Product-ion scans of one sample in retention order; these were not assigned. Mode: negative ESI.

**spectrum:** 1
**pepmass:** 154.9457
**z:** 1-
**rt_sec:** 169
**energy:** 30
# m/z, height
154.9457, 999
72.9911, 10
127.9957, 10
$$$$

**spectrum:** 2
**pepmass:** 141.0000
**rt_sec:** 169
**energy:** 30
# m/z, height
119.3738, 999
127.5287, 914
134.1854, 895
74.1833, 806
$$$$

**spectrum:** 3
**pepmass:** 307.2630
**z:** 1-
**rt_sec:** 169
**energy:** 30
# m/z, height
307.2631, 999
76.8136, 13
$$$$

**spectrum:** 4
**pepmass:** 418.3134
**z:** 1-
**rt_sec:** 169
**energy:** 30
# m/z, height
342.2890, 999
71.3488, 846
153.9699, 840
113.4025, 786
$$$$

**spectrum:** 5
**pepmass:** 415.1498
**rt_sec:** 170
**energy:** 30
# m/z, height
374.8576, 999
269.9906, 989
212.4556, 920
$$$$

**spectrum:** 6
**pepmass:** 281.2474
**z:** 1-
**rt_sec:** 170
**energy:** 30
# m/z, height
281.2474, 999
197.7935, 11
$$$$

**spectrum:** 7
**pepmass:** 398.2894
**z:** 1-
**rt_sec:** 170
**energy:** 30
# m/z, height
309.1746, 999
315.8721, 907
388.8733, 843
233.1566, 759
$$$$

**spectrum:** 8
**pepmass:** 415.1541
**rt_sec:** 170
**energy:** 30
# m/z, height
197.6257, 999
304.2071, 212
352.3377, 184
105.8969, 174
108.3944, 168
98.5342, 159
$$$$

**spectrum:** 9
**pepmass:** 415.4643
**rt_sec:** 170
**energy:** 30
# m/z, height
203.0703, 999
70.9497, 678
193.2598, 671
94.0937, 665
$$$$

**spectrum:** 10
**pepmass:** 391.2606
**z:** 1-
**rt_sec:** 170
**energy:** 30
# m/z, height
201.5586, 999
119.1038, 748
96.6677, 705
$$$$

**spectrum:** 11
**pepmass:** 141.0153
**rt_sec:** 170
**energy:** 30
# m/z, height
75.4498, 999
70.2113, 963
101.6927, 951
94.0467, 884
$$$$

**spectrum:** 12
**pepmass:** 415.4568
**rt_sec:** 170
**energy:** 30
# m/z, height
197.6347, 999
304.2041, 223
179.7294, 195
91.7833, 188
93.5286, 186
108.6921, 179
100.6265, 176
172.6518, 170
168.4318, 163
$$$$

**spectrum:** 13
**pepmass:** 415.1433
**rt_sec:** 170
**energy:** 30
# m/z, height
123.3541, 999
326.1140, 966
140.9639, 920
166.4637, 892
164.3272, 879
79.2005, 820
$$$$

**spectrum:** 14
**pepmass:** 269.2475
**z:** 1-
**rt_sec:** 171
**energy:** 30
# m/z, height
269.2474, 999
197.8363, 7
$$$$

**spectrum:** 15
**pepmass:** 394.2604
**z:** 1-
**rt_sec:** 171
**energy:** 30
# m/z, height
198.3430, 999
198.3253, 361
295.5877, 308
97.9078, 290
140.3251, 286
210.8647, 284
115.7153, 281
102.8545, 242
$$$$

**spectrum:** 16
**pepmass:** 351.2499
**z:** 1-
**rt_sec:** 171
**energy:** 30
# m/z, height
269.2475, 999
351.2503, 220
$$$$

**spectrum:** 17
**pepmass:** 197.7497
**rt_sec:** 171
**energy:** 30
# m/z, height
134.0958, 999
132.0800, 802
151.9888, 684
147.8411, 646
$$$$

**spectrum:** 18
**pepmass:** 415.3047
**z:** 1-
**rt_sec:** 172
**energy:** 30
# m/z, height
197.5925, 999
304.2139, 374
139.2167, 194
225.8264, 189
75.3525, 185
103.3975, 184
104.7174, 180
146.6991, 177
$$$$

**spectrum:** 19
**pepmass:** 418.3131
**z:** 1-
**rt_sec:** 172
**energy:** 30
# m/z, height
201.2329, 999
98.3859, 700
262.8961, 678
75.5297, 670
155.0528, 610
$$$$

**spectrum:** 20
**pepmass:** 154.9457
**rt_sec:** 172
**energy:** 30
# m/z, height
154.9458, 999
72.9911, 11
72.9726, 10
91.1007, 10
$$$$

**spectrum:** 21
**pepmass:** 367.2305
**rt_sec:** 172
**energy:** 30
# m/z, height
269.2475, 999
$$$$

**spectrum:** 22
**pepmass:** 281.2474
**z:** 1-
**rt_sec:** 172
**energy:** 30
# m/z, height
281.2474, 999
70.3099, 12
$$$$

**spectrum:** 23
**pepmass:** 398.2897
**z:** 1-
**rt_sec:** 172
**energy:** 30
# m/z, height
315.8713, 999
233.9225, 876
126.1423, 798
124.8326, 747
$$$$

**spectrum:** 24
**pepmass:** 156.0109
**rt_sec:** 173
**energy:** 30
# m/z, height
156.0108, 999
92.0489, 473
79.9794, 35
$$$$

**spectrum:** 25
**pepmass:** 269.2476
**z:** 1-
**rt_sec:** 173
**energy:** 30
# m/z, height
269.2475, 999
197.8695, 18
$$$$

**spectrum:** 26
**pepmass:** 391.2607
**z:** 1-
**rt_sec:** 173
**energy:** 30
# m/z, height
331.2658, 999
260.0261, 466
224.8924, 423
310.7676, 421
122.9816, 410
$$$$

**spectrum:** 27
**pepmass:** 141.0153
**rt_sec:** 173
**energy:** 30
# m/z, height
122.8715, 999
105.6870, 924
81.7218, 893
72.9703, 857
$$$$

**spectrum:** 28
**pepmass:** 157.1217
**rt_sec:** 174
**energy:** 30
# m/z, height
157.1218, 999
113.9247, 179
96.9746, 45
98.9376, 25
93.0524, 25
75.0069, 17
$$$$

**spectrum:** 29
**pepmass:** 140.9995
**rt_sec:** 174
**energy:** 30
# m/z, height
134.7756, 999
86.8155, 943
74.2080, 865
139.3237, 862
91.2219, 851
$$$$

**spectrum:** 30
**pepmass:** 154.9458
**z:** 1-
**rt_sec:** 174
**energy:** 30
# m/z, height
154.9457, 999
72.9913, 11
80.9173, 6
141.9374, 5
75.0653, 5
110.0108, 5
$$$$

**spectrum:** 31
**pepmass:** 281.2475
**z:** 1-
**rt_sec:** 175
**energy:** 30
# m/z, height
281.2473, 999
281.3408, 9
281.1755, 7
281.3233, 6
$$$$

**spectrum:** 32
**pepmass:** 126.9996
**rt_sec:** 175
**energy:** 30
# m/z, height
93.8447, 999
118.2171, 989
$$$$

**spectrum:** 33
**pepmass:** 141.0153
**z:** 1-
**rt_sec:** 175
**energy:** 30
# m/z, height
141.0187, 999
113.1288, 693
120.3592, 574
110.6354, 557
138.7812, 548
86.6819, 542
$$$$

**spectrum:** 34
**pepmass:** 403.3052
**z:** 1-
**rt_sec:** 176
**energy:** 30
# m/z, height
403.3099, 999
324.2208, 597
114.0888, 588
109.1339, 514
204.9550, 488
121.1551, 441
$$$$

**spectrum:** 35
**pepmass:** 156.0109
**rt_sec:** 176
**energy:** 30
# m/z, height
156.0109, 999
92.0489, 458
79.9794, 51
78.9718, 18
$$$$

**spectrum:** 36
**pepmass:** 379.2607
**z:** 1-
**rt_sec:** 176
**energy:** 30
# m/z, height
281.2477, 999
314.8715, 318
301.9453, 296
266.7361, 282
226.8743, 254
244.1370, 246
74.9111, 226
$$$$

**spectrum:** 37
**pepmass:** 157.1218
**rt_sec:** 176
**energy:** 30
# m/z, height
157.1217, 999
113.9246, 447
93.0526, 62
98.9377, 50
113.0955, 47
96.9744, 30
98.9705, 28
103.9954, 27
94.0555, 25
$$$$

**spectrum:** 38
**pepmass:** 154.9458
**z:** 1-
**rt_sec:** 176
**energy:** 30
# m/z, height
154.9457, 999
72.9912, 10
$$$$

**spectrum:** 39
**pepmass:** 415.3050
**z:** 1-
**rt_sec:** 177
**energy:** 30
# m/z, height
314.8712, 999
378.8644, 199
332.8837, 184
201.2257, 152
283.7492, 109
354.8666, 109
$$$$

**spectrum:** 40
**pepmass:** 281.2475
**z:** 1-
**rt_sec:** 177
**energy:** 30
# m/z, height
281.2475, 999
70.3099, 12
$$$$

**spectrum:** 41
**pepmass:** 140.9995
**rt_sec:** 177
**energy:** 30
# m/z, height
118.6369, 999
$$$$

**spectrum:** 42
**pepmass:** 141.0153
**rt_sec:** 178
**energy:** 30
# m/z, height
75.1658, 999
116.4988, 983
$$$$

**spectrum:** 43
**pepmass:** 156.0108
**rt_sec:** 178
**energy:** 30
# m/z, height
156.0108, 999
92.0489, 463
79.9796, 41
$$$$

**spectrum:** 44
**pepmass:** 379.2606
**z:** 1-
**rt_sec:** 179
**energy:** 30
# m/z, height
281.2475, 999
283.2643, 354
314.8735, 324
262.1703, 163
$$$$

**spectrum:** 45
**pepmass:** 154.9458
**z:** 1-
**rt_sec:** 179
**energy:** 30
# m/z, height
154.9457, 999
72.9913, 8
140.0992, 6
111.1230, 5
$$$$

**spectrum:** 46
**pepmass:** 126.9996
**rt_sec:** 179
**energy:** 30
# m/z, height
84.6903, 999
121.7213, 980
105.6277, 957
81.8187, 941
$$$$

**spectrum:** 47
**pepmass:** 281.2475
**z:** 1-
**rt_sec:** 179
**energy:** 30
# m/z, height
281.2475, 999
70.3100, 13
$$$$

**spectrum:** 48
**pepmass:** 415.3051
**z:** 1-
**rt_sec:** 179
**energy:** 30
# m/z, height
314.8724, 999
378.8636, 208
201.1251, 157
332.8842, 156
384.6639, 88
85.9390, 80
$$$$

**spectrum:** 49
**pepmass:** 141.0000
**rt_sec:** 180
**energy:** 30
# m/z, height
137.2953, 999
124.5489, 859
100.8971, 803
78.6105, 766
103.8110, 734
$$$$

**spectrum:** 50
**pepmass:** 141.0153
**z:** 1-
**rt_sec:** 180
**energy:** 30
# m/z, height
141.0188, 999
80.1551, 587
76.5376, 567
134.3157, 513
85.3746, 494
88.6652, 476
$$$$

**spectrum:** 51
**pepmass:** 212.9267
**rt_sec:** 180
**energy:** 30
# m/z, height
149.1151, 999
147.0994, 477
142.0031, 201
93.0522, 160
140.9995, 152
92.0490, 140
136.0421, 130
157.0149, 122
156.0108, 96
137.0448, 88
$$$$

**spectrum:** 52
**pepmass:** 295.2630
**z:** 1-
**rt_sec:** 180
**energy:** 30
# m/z, height
295.2628, 999
73.8137, 11
$$$$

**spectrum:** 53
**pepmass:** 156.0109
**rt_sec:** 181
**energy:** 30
# m/z, height
156.0109, 999
92.0489, 466
79.9794, 23
78.9717, 23
$$$$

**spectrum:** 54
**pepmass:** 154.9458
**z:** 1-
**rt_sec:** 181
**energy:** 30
# m/z, height
154.9457, 999
72.9916, 9
96.9137, 6
$$$$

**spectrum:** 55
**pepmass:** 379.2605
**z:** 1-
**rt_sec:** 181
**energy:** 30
# m/z, height
283.2628, 999
281.2489, 500
314.8709, 428
297.2708, 231
203.7998, 229
120.9101, 221
203.8241, 208
229.7800, 203
$$$$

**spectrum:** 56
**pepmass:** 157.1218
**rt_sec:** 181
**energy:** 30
# m/z, height
157.1218, 999
113.9247, 138
96.9745, 31
98.9375, 16
93.0524, 15
113.0959, 12
72.8846, 9
136.9377, 7
$$$$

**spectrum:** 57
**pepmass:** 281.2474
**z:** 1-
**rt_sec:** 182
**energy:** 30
# m/z, height
281.2473, 999
70.3100, 13
$$$$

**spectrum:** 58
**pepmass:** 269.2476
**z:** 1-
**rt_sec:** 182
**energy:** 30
# m/z, height
269.2476, 999
203.0516, 5
$$$$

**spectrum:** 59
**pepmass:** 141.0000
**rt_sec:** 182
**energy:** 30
# m/z, height
116.0298, 999
135.6783, 904
72.2055, 817
94.1396, 817
74.6674, 784
$$$$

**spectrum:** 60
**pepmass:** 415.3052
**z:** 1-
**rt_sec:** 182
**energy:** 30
# m/z, height
314.8722, 999
378.8657, 385
332.8826, 122
354.8648, 119
133.0200, 77
274.3177, 70
$$$$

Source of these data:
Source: Homo sapiens
Mass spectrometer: Thermo Q Exactive Plus Orbitrap
Preparation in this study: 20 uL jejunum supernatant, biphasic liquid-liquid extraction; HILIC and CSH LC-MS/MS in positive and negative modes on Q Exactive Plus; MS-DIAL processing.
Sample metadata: time: time point 15; method: CSH, negative mode; material: jejunum lumen supernatant; factor: Time point 15
Project: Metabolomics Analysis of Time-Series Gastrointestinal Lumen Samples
